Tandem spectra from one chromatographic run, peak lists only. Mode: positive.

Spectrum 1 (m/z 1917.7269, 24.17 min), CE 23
[156.3559,60]
[201.2320,63]
[228.9680,100]
[293.1115,58]
[379.4097,70]
[494.6021,67]
[525.0062,70]
[654.0723,66]

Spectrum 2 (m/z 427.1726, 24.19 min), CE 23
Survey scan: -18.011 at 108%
[53.0771,15]
[102.0684,17]
[197.1089,17]
[228.9657,18]
[427.1717,100]

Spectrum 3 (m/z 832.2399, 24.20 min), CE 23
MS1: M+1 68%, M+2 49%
[88.9784,12]
[202.0888,15]
[221.0853,17]
[228.9677,14]
[239.0953,13]
[281.0520,16]
[289.0367,9]
[299.0620,19]
[355.0695,100]
[372.0398,10]
[382.0717,9]
[415.0348,13]
[429.0867,12]
[497.8316,9]

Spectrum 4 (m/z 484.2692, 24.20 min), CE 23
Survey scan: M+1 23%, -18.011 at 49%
[62.9243,25]
[108.8848,26]
[188.9469,29]
[215.0494,27]
[228.9645,48]
[366.7827,26]
[394.9260,28]
[450.2495,28]
[484.2755,100]

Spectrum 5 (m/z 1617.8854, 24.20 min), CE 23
[197.1656,56]
[202.0887,100]
[210.6808,50]
[319.5419,53]
[451.6759,57]
[868.1798,60]
[901.7789,61]

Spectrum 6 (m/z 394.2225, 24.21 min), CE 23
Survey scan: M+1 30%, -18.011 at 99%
[202.8279,56]
[228.9625,100]
[228.9758,76]
[326.9414,69]

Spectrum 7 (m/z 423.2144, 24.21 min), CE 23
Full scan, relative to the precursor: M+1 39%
[55.0442,6]
[65.8831,6]
[90.1074,7]
[160.1525,5]
[218.8980,6]
[423.2140,100]

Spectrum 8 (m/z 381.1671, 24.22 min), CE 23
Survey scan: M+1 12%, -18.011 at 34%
[202.0888,10]
[228.9686,11]
[352.9447,5]
[381.1673,100]

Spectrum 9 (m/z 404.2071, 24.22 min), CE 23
[52.6304,46]
[69.7394,44]
[81.7107,43]
[100.5226,45]
[101.6569,49]
[105.4307,53]
[111.7889,45]
[125.5757,47]
[202.0657,71]
[228.9643,100]
[295.6640,45]
[311.7754,41]
[355.4788,43]

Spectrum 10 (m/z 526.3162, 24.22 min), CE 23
[74.6294,100]
[99.4262,85]
[115.3347,96]
[306.6217,88]
[316.9923,83]
[399.0341,83]

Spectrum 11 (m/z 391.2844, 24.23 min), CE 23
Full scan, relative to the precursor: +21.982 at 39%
[72.9287,89]
[88.9781,97]
[104.1024,100]
[247.0661,97]
[352.1846,100]

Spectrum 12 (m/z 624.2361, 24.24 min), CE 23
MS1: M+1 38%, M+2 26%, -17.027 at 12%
[71.1020,59]
[102.0617,50]
[202.0890,100]
[259.1947,60]
[292.2100,55]
[432.2847,53]
[569.7948,59]

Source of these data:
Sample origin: Homo sapiens
MS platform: Thermo Orbitrap Exploris 240
Study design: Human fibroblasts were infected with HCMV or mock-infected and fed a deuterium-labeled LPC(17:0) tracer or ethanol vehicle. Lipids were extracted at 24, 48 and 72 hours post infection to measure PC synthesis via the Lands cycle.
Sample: material: cultured fibroblast cells; strain: HFF-hTERT fibroblasts; time: 72 hours post infection; treatment: mock infection; sample source: Primary human fibroblast cells (HFF)
Study: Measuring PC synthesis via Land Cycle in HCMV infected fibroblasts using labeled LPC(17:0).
